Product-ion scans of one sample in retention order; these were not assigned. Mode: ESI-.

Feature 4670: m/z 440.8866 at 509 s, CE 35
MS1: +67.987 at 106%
174.9551 <100>
304.9125 <86>
146.9603 <30>
171.1830 <10>
104.9779 <9>
180.2119 <9>
121.8795 <8>
219.1342 <8>

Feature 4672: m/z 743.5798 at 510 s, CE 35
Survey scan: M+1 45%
697.3815 <100>
186.1729 <40>
225.9165 <38>
309.2950 <35>
241.2671 <34>
162.7954 <33>
176.0984 <32>
163.1268 <31>
166.0888 <30>
157.8669 <29>
142.9510 <28>
122.0887 <25>
97.9730 <22>
90.0357 <21>

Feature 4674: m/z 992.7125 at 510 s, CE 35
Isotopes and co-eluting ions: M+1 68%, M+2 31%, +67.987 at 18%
992.7114 <100>
830.6624 <22>
355.4098 <8>
160.9281 <8>
602.4515 <8>
414.5042 <7>
315.9094 <7>
539.6864 <7>
125.8951 <5>
167.1408 <5>
148.9493 <5>
113.9255 <5>
137.1256 <5>
129.9844 <4>

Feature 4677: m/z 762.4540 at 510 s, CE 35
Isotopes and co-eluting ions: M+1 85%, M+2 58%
594.3811 <100>
546.7134 <71>
340.4096 <70>
545.8062 <69>
218.9140 <66>
505.8884 <66>
505.4149 <65>
632.3282 <64>
222.8864 <57>
315.6715 <57>
640.0585 <57>
130.9431 <50>
160.8305 <43>
107.1014 <40>

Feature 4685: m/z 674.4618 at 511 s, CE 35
558.4094 <100>
674.4622 <53>
261.1306 <15>
274.8106 <6>
321.3895 <5>
506.3170 <5>
278.2820 <5>
163.9246 <5>

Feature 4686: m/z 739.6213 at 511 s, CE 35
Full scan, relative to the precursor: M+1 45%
739.6210 <100>
667.5997 <10>
401.3045 <6>
236.1032 <4>
293.1743 <3>
296.7705 <3>
158.8406 <2>
152.0107 <2>
108.0715 <2>
100.9328 <2>
101.8680 <1>
100.9517 <1>
94.0383 <1>
85.0458 <1>

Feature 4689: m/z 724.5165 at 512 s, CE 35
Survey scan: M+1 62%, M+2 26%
158.9758 <100>
100.9337 <83>
115.9209 <46>
431.3597 <15>
124.1473 <13>
207.0546 <11>
112.9852 <11>
153.9112 <11>
129.1272 <10>
398.1428 <10>

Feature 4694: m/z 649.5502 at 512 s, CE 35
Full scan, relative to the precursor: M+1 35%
84.0084 <100>
542.0930 <75>
458.0749 <69>
329.6957 <69>
306.2375 <68>
197.8167 <65>
551.3304 <65>
236.8132 <57>
139.0044 <57>
138.9974 <52>

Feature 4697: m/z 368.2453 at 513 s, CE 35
324.0917 <100>
296.0966 <78>
224.0756 <56>
199.0451 <34>
164.0103 <20>

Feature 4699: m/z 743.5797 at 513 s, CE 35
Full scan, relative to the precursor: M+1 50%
697.3822 <100>
371.1904 <46>
483.5222 <46>
210.8838 <40>
226.1004 <39>
172.1890 <37>
158.9388 <35>
160.8547 <32>
153.1786 <31>
108.9114 <30>
122.0920 <28>
100.9330 <26>
114.8595 <25>
92.9557 <24>

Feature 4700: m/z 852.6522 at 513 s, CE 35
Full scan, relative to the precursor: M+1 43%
806.6479 <100>
315.7841 <45>
573.6007 <45>
242.7882 <44>
233.2600 <43>
160.8869 <38>
772.9030 <38>
269.8681 <38>
336.0231 <36>
233.8513 <35>
180.2037 <34>
98.9358 <26>
101.0044 <22>
93.1207 <21>

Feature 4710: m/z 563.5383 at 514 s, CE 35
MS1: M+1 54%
173.4062 <100>
374.8900 <8>
240.1452 <8>
178.3747 <8>
460.0655 <8>

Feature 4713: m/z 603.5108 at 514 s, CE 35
120.0847 <100>
342.1996 <93>
592.1148 <86>
480.3356 <82>
559.6461 <80>
461.0742 <79>

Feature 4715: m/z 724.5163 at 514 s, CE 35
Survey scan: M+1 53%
100.9337 <100>
158.9757 <99>
115.9208 <66>
439.6644 <6>
692.4890 <5>
155.8026 <5>
283.7435 <5>
261.7223 <5>
238.1174 <4>

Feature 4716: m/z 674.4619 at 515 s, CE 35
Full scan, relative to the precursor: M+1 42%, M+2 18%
558.4090 <100>
674.4622 <45>
628.5766 <12>
261.1303 <11>
588.9347 <7>
653.2755 <6>
197.2306 <6>
626.7745 <6>
167.8720 <6>
247.7391 <5>
171.8524 <5>

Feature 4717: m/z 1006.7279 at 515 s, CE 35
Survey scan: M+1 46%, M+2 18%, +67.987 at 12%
845.6773 <100>
617.4702 <39>
616.4627 <23>
595.7555 <22>
528.2915 <19>
776.5061 <19>
175.9910 <19>
828.7388 <18>
300.8817 <18>
111.9736 <17>
143.1511 <16>
167.8230 <15>
116.1243 <12>
120.9391 <12>

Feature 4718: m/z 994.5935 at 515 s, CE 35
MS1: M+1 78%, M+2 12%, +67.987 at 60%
112.9848 <100>
922.1375 <24>
394.1057 <23>
750.2523 <22>
180.9719 <22>
522.5251 <20>
160.8248 <20>
192.1603 <20>
192.1728 <19>
113.0692 <19>
236.9272 <18>
203.7935 <18>
147.9384 <18>
159.9288 <17>

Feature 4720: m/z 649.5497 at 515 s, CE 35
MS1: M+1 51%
84.0086 <100>
244.9578 <55>
218.2041 <53>
499.1339 <49>
111.8836 <49>
429.4053 <48>

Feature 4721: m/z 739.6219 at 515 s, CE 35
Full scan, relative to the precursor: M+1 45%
739.6215 <100>
667.6004 <9>
721.6131 <3>
293.1759 <3>
434.2539 <3>
722.1882 <3>
370.9104 <3>
410.7848 <3>
179.9846 <2>
183.7761 <2>
136.1068 <2>
109.9584 <2>
106.0771 <2>
109.1161 <2>

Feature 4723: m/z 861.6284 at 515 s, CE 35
801.6080 <100>
296.2664 <47>
295.2621 <33>
757.5394 <17>
297.2691 <14>
452.4827 <13>
169.0795 <10>
114.8920 <8>
120.9651 <8>
99.0526 <7>

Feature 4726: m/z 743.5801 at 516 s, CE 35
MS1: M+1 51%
697.3820 <100>
697.6188 <68>
276.2063 <45>
442.6916 <45>
631.8880 <43>
167.8181 <40>
623.8107 <38>
163.8846 <37>
394.2436 <37>
104.0343 <22>

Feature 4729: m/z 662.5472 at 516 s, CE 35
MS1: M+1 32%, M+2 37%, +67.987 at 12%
626.5706 <100>
662.5475 <67>
616.5643 <27>
627.2102 <22>
175.8804 <20>
555.2070 <20>
231.9927 <20>
168.0539 <19>
226.9982 <19>
259.9111 <18>

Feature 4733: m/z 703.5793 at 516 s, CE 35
139.0073 <100>
558.5685 <32>
354.3862 <29>
174.0380 <28>
87.9236 <28>
119.9125 <28>
590.3078 <26>
243.0459 <25>

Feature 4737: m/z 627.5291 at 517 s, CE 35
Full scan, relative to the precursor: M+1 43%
537.6460 <100>
166.0166 <88>
76.9561 <83>
618.9876 <78>
142.1695 <76>

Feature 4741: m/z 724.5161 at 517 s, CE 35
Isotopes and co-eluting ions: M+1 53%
158.9757 <100>
100.9337 <92>
115.9208 <60>
575.5778 <10>
454.1486 <9>
608.5840 <9>
173.2087 <9>
358.0829 <8>
504.8076 <8>
98.8512 <8>

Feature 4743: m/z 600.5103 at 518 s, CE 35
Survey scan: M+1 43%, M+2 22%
600.5089 <100>
554.3676 <97>
464.2729 <81>
240.2679 <43>
124.1457 <41>
289.0511 <41>
79.1108 <38>
184.8185 <38>

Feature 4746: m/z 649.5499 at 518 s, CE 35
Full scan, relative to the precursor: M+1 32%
618.2079 <100>
613.3937 <99>
262.2263 <92>
611.7159 <90>
244.1662 <89>
92.9330 <86>
365.7844 <86>
619.3032 <85>
564.6969 <81>

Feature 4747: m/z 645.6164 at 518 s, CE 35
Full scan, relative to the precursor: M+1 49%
645.6165 <100>
509.3242 <1>
599.3748 <1>
628.1934 <1>
183.1647 <1>
587.8121 <1>

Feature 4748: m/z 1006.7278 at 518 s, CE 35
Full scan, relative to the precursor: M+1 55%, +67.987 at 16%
1006.7271 <100>
844.6752 <19>
616.4668 <12>
942.7839 <4>
884.4606 <2>
259.0205 <2>
494.5569 <2>
111.8619 <2>
257.9892 <2>
249.2920 <2>
548.6002 <2>
532.5765 <2>
178.1982 <2>
111.8584 <2>

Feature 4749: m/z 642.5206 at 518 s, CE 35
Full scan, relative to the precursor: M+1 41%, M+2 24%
506.3205 <100>
596.3711 <94>
464.2736 <85>
596.5599 <46>
505.3186 <24>
606.5436 <23>
642.5245 <22>
463.2711 <19>
181.9142 <13>
100.8983 <11>
141.8979 <11>
207.7540 <11>
96.9203 <11>
97.9745 <10>

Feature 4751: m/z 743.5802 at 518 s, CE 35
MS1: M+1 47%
697.3809 <100>
411.2427 <28>
290.8131 <27>
252.0204 <24>
123.8375 <21>
84.0489 <13>

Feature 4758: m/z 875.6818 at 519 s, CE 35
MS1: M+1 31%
815.6622 <100>
112.9850 <29>
807.6093 <25>
761.5994 <23>
666.6560 <20>
405.2448 <18>
320.1704 <17>
307.8088 <16>
139.9452 <13>
110.9064 <13>
98.9991 <12>
113.9106 <11>
101.1097 <11>

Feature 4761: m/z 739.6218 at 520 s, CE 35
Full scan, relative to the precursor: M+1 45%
668.6041 <100>
722.6135 <47>
263.7276 <35>
517.9990 <34>
704.6025 <34>
222.8635 <33>
577.0372 <32>
276.2440 <29>
639.8389 <29>
174.9561 <26>
163.1349 <26>
159.1990 <24>
130.8231 <23>
107.0933 <22>

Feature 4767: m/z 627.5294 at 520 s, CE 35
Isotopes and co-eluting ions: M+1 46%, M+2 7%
501.2320 <100>
313.3460 <98>
503.4279 <95>
182.0312 <87>
289.7805 <86>
177.9792 <83>

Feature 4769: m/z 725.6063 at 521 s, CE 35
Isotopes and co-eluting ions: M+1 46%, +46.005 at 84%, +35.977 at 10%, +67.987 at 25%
725.6113 <100>
279.2334 <6>
100.9337 <4>
653.5889 <4>
707.6009 <3>
158.9755 <3>
714.3769 <3>
626.7017 <3>
624.1708 <2>
415.7201 <2>
387.2901 <2>
222.7519 <2>
108.9981 <2>
634.1597 <2>

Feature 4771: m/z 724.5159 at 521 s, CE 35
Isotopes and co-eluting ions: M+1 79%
158.9755 <100>
115.9207 <68>
100.9335 <46>
110.9755 <28>
106.0130 <27>
178.9929 <25>
353.6562 <24>
608.3368 <24>
86.8691 <23>
214.9434 <23>

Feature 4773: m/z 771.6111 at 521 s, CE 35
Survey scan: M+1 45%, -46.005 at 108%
725.6054 <100>
653.5850 <7>
295.2622 <6>
387.2878 <4>
681.6166 <4>

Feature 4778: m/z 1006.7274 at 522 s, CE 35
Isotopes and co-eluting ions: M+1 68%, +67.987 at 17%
1006.7275 <100>
844.6753 <21>
616.4676 <8>
602.4516 <7>
111.8618 <3>
259.0206 <3>
942.7823 <2>
111.8579 <2>
949.7645 <2>
741.0603 <2>
656.4402 <2>
796.9801 <2>
647.0512 <2>
114.9305 <1>

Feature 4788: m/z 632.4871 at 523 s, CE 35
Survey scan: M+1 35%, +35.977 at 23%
356.2791 <100>
173.4093 <30>
173.4002 <11>
124.0426 <5>

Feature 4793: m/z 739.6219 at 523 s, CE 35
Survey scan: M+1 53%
668.6040 <100>
722.6117 <23>
402.3072 <19>
712.6299 <18>
704.6084 <14>
229.9788 <11>
466.7478 <11>
228.1237 <10>
312.6789 <10>
241.7514 <9>
183.0940 <9>
129.0263 <7>
107.9726 <7>
102.9446 <7>

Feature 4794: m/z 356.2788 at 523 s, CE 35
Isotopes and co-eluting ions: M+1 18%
356.2788 <100>
88.0940 <27>
132.9953 <25>
237.9582 <25>
243.1172 <24>

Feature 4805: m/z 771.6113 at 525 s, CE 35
725.6053 <100>
295.2624 <43>
296.2655 <23>
681.6149 <10>
653.5861 <6>

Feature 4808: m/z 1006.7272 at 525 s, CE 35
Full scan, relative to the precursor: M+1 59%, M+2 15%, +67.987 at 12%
845.6782 <100>
617.4760 <36>
399.1103 <29>
685.2995 <28>
319.2689 <27>
492.2412 <25>
173.9058 <20>
113.1012 <18>
100.0006 <17>

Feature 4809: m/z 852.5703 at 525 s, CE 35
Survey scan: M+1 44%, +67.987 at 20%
295.2626 <100>
784.5824 <73>
112.9849 <19>
540.7651 <12>
165.8319 <10>
164.8588 <10>
204.0985 <9>
241.9044 <9>
270.8666 <9>
101.0546 <6>

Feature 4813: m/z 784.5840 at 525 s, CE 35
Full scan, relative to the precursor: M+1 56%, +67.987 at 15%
295.2623 <100>
784.5826 <54>
112.9848 <7>

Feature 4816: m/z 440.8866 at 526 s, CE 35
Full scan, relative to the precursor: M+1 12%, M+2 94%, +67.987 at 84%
174.9552 <100>
304.9126 <79>
146.9604 <20>
435.2085 <10>
423.0260 <9>
84.1022 <7>

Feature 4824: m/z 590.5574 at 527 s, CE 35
309.2781 <100>
161.2040 <92>
345.0788 <76>
221.7865 <65>
99.0156 <65>
89.0233 <60>
89.9128 <59>

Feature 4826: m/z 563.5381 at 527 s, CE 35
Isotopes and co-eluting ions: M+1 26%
173.4050 <100>
111.6410 <12>
290.5613 <12>
106.5482 <11>
124.2759 <10>
557.0098 <10>
153.8220 <10>
148.5810 <10>
130.4464 <10>
94.7783 <10>
167.6618 <10>
161.6002 <9>
124.8162 <9>
110.3048 <9>

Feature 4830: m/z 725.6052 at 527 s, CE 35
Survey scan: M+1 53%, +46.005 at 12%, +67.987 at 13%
725.6057 <100>
279.2319 <61>
427.3564 <4>
577.6647 <3>
234.9788 <3>
425.4072 <3>

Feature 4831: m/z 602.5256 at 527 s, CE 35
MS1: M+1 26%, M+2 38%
602.5219 <100>
353.2677 <97>
360.3064 <92>
577.9528 <89>
242.7419 <89>
159.1205 <88>
152.1629 <83>
457.0344 <83>
404.2058 <82>
277.0153 <81>
103.9087 <78>
114.8934 <74>

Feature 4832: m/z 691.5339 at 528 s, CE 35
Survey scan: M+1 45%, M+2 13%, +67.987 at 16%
646.5305 <100>
628.5202 <80>

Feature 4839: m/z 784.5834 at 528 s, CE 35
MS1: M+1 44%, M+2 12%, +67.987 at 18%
295.2625 <100>
784.5822 <68>
290.7578 <10>
355.1529 <9>
112.9849 <9>
660.0211 <9>
372.2285 <9>
402.8637 <9>
285.2940 <9>
228.2534 <8>
145.0784 <8>
216.8496 <7>
238.9348 <7>
197.2173 <7>

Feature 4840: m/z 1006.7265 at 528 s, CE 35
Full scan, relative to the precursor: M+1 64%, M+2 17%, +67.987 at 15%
1006.7266 <100>
844.6761 <11>
602.4545 <11>
942.7805 <10>
616.4650 <8>
756.9280 <6>
254.0990 <6>
242.8458 <6>
837.8686 <5>
724.7289 <5>
874.2073 <5>
332.0523 <5>
201.1624 <5>
153.1078 <4>

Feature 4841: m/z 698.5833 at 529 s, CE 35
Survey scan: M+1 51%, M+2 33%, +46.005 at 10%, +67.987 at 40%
698.5886 <100>
481.2995 <57>
391.2670 <46>
340.3528 <42>
378.3458 <41>
637.2830 <40>
312.3022 <36>

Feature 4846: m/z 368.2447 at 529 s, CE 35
324.0912 <100>
224.0760 <80>
296.0965 <61>
365.1531 <26>
156.9976 <26>
213.8563 <26>
114.9146 <26>
199.0445 <24>
200.7757 <23>
254.2679 <23>
89.9526 <22>

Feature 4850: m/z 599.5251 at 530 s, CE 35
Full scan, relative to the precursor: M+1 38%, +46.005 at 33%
463.2724 <100>
553.3184 <28>
183.9986 <25>
389.7466 <23>
391.2347 <22>
201.8260 <22>
305.8951 <22>
296.7869 <21>
156.8689 <20>
309.1908 <19>

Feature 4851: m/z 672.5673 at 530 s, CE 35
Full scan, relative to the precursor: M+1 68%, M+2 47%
173.4062 <100>
106.3563 <9>
186.1103 <9>
111.1886 <8>
137.4224 <8>
225.6291 <8>
124.0530 <7>
185.2595 <7>
289.9259 <7>
98.4129 <7>
89.5478 <7>

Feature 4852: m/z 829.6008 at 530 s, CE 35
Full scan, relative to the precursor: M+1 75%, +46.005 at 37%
639.1017 <100>
671.2235 <100>
225.0222 <88>
632.2012 <86>
289.7245 <85>
318.1372 <81>
196.2336 <79>
150.9139 <67>
108.1417 <60>
94.9961 <47>

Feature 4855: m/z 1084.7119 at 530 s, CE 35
970.7166 <100>
601.6650 <96>
585.7300 <91>
720.3267 <86>
176.0537 <84>
179.9135 <73>
185.1926 <70>
108.1113 <65>

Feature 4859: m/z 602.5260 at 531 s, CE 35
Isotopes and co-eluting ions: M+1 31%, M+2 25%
602.5250 <100>
525.1182 <92>
454.8342 <69>
197.2221 <66>
597.2203 <63>
132.1420 <60>

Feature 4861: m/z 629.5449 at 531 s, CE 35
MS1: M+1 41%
612.0329 <100>
111.0227 <99>
456.4245 <92>
362.8560 <91>
407.0829 <89>
150.1429 <88>
175.0646 <86>

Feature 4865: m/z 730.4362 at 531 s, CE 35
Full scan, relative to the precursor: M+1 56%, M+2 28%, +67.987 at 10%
685.4381 <100>
553.3408 <85>
595.3881 <66>
463.2902 <59>
462.2876 <24>
552.3383 <20>
594.3831 <12>
375.2404 <8>
476.9230 <7>
685.4951 <7>
105.9872 <6>
513.7621 <5>
124.1029 <5>
171.2019 <5>

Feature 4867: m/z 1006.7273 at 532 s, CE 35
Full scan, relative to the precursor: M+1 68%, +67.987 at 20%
1006.7232 <100>
942.7802 <26>
970.7187 <14>
919.5473 <14>
493.7693 <14>
851.5595 <13>
796.3049 <13>
596.2795 <13>
575.6768 <12>
564.5098 <12>
132.0343 <9>

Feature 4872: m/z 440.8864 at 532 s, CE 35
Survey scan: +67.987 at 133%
174.9551 <100>
304.9124 <70>
146.9604 <27>
353.8484 <9>
101.9459 <8>
248.9230 <8>
407.4975 <8>
179.0474 <7>
180.9335 <7>
200.1886 <7>
353.2075 <7>

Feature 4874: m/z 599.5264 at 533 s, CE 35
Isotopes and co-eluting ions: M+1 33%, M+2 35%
463.2717 <100>
153.0216 <53>
559.9789 <33>
463.1799 <33>
102.8903 <32>
174.9553 <32>
538.8322 <32>
517.1929 <31>
238.1795 <31>
102.0038 <29>

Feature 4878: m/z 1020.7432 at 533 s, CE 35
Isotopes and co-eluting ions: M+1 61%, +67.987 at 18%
859.6946 <100>
617.4702 <29>
631.4868 <20>
616.4715 <17>
462.9194 <14>
281.1665 <13>
356.7286 <13>
230.9445 <12>
301.1167 <11>
312.7889 <11>
164.0091 <11>
160.8043 <9>
125.9766 <8>
119.0173 <8>

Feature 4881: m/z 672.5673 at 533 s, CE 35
173.4039 <100>
173.4132 <14>
256.8394 <11>
106.5719 <9>
232.5873 <9>
402.8652 <8>
98.2338 <8>
325.7358 <8>

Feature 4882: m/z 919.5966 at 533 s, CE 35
741.6049 <100>
873.6992 <36>
100.9329 <21>
158.9745 <13>
115.9200 <10>
241.2150 <6>
438.6753 <6>
826.1047 <6>
513.1791 <5>
241.1370 <5>

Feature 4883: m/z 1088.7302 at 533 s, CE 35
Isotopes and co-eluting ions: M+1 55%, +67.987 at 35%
1020.7438 <100>
858.6926 <28>
1078.2277 <8>
660.5680 <8>
454.4315 <7>
384.6777 <7>
109.1199 <4>

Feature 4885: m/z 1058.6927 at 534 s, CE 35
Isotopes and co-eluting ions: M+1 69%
689.9538 <100>
767.9808 <99>
881.4243 <96>
357.0194 <90>
601.4277 <88>
212.2485 <81>
199.0197 <78>
169.1638 <77>

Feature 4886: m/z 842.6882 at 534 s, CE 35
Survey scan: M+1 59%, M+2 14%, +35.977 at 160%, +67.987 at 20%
842.6875 <100>
374.2349 <85>
600.4651 <23>
796.5614 <22>
778.5500 <12>
706.4983 <10>
332.2249 <10>
631.6197 <5>
524.4601 <5>
641.1720 <5>
572.6548 <5>
403.3822 <5>
446.0964 <5>
293.7806 <4>

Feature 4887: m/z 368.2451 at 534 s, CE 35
324.0921 <100>
224.0757 <69>
296.0972 <58>
199.0449 <38>
183.0495 <26>
357.3425 <24>
268.0659 <24>
287.1634 <23>
163.1094 <22>
334.1159 <22>
130.8329 <21>
98.0545 <21>
264.8182 <21>
134.0965 <21>

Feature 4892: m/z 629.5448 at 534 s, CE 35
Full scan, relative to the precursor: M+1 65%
173.4068 <100>
106.5185 <12>
189.8713 <9>
109.8053 <9>
104.6133 <8>
583.2930 <8>
110.4510 <8>
149.7041 <8>
106.5135 <8>
387.6794 <8>
100.8489 <7>
109.3063 <7>

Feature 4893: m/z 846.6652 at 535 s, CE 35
800.6567 <100>
786.6528 <78>
158.9746 <68>
275.9170 <64>
594.3295 <58>
821.3943 <56>
757.0387 <56>
153.8991 <46>
160.9621 <46>
124.9917 <37>

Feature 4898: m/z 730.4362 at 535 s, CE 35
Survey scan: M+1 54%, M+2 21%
685.4380 <100>
553.3407 <62>
463.2906 <54>
595.3875 <43>
462.2880 <27>
695.6012 <18>
552.3386 <17>
594.3879 <9>
481.3011 <9>
375.2388 <8>
208.9123 <6>
261.1237 <5>
448.1152 <5>
240.7732 <5>

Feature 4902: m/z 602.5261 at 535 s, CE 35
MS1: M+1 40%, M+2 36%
409.2724 <100>
591.1483 <92>
300.6906 <89>
434.8646 <78>
237.1272 <75>

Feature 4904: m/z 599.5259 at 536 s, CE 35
463.2725 <100>
553.3215 <35>
174.9558 <34>
446.0699 <30>
221.1507 <27>
346.2926 <26>
84.9341 <25>

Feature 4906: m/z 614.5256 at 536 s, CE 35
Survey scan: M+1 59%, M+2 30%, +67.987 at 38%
173.4023 <100>
173.4116 <46>
103.4451 <19>
481.3645 <16>
133.2327 <16>
321.1518 <15>
107.7019 <15>
236.6321 <15>
81.8415 <14>
303.2814 <14>
338.5201 <14>
102.4912 <14>
79.1594 <14>
102.7542 <14>

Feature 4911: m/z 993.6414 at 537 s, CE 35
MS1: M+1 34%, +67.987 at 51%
797.6482 <100>
112.9849 <70>
581.5104 <54>
313.3127 <51>
176.7841 <45>
180.9723 <44>
158.9753 <41>

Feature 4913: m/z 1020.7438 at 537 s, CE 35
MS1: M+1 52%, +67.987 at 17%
1020.7429 <100>
858.6927 <18>
616.4664 <11>
630.4841 <7>
259.0208 <4>
555.1439 <3>
846.9591 <3>
629.5457 <2>
352.2363 <2>
293.0172 <2>
434.3593 <2>
603.0538 <2>
140.9182 <2>
117.8857 <1>

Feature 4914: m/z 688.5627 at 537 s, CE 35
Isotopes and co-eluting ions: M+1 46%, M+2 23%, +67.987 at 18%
652.5856 <100>
552.3336 <69>
688.5618 <49>
642.3837 <44>
462.2839 <31>
642.5926 <31>
309.3149 <11>
355.3205 <10>
417.4918 <8>
398.3598 <7>
455.5312 <7>
314.9977 <7>
565.9886 <6>
180.9966 <6>

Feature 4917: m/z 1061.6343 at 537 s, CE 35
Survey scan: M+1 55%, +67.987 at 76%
1039.7273 <100>
645.8743 <92>
593.6622 <89>
545.9865 <83>
330.2195 <80>
357.2464 <76>
112.9850 <76>
668.8701 <76>
147.0357 <75>
258.9373 <74>
540.0842 <73>
321.2337 <71>
161.9402 <55>

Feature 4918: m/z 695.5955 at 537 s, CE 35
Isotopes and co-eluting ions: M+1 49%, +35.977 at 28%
695.5955 <100>
427.3190 <9>
677.5856 <5>
132.8866 <4>
401.2548 <4>
446.7438 <4>
533.9730 <4>

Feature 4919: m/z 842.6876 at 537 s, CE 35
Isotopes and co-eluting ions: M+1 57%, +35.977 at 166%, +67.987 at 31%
842.6880 <100>
374.2354 <60>
796.5612 <31>
778.5452 <21>
600.4639 <18>
796.6596 <11>
706.4989 <10>
332.2264 <8>
740.9058 <7>
729.8204 <7>
630.4127 <7>
232.0572 <6>
229.1251 <6>
227.1811 <6>

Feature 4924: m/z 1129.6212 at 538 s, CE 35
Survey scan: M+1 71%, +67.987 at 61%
173.4063 <100>
147.3134 <57>
147.3043 <25>
147.3317 <20>
147.2945 <18>
147.3227 <17>
147.2861 <14>
738.4761 <13>
200.4473 <13>
185.4422 <13>
376.5979 <13>
144.3117 <12>
195.5300 <11>
147.3412 <10>

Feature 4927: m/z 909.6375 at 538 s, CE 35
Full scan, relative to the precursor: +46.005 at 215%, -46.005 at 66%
490.9033 <100>
301.7987 <73>
472.3703 <69>
122.0627 <59>
173.8206 <57>
122.0908 <54>
127.0276 <54>
96.9596 <50>
133.0247 <49>
148.8909 <49>
150.9855 <48>
143.1870 <47>
124.0745 <45>
106.8517 <43>

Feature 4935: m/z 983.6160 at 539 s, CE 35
811.1263 <100>
215.1831 <90>
960.1734 <87>
717.4719 <87>
546.3062 <85>
958.6229 <81>
907.7971 <79>
490.4742 <79>
201.7682 <78>
152.9466 <68>
168.8839 <62>
124.1285 <56>
129.0127 <55>
102.0197 <50>

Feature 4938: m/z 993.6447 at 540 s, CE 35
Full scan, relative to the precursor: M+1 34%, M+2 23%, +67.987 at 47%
112.9848 <100>
797.6500 <99>
813.3336 <45>
640.1599 <41>
206.1423 <39>
520.8621 <34>
153.9269 <29>
129.8583 <28>
99.8778 <19>
100.9740 <18>

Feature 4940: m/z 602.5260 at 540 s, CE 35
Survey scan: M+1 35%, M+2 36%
538.3570 <100>
602.5224 <97>
138.1122 <96>
518.7115 <89>
108.8854 <89>

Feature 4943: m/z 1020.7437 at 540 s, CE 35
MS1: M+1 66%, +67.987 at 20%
1020.7427 <100>
858.6906 <16>
616.4683 <9>
451.1142 <2>
464.9355 <2>
534.3431 <2>
397.4838 <2>
175.9018 <2>
242.9434 <2>
567.1990 <2>
578.4380 <2>
788.5526 <2>
592.1219 <2>
224.1510 <2>

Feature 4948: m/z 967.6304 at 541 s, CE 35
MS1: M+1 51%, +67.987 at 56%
112.9848 <100>
771.6365 <82>
399.1076 <62>
236.8598 <61>
962.7977 <61>
567.2651 <59>
324.9630 <59>
590.3082 <58>
730.8832 <57>
216.1728 <57>
263.1102 <54>
197.1964 <49>

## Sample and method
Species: Homo sapiens
MS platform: Obitrap ID-X Tribrid
Sample: material: tibial bone; method: HILIC, negative ESI, metabolomics; time: 219 days post-mortem; decomposition stage: Skeletonised; clinical group: deceased body donor
Dataset: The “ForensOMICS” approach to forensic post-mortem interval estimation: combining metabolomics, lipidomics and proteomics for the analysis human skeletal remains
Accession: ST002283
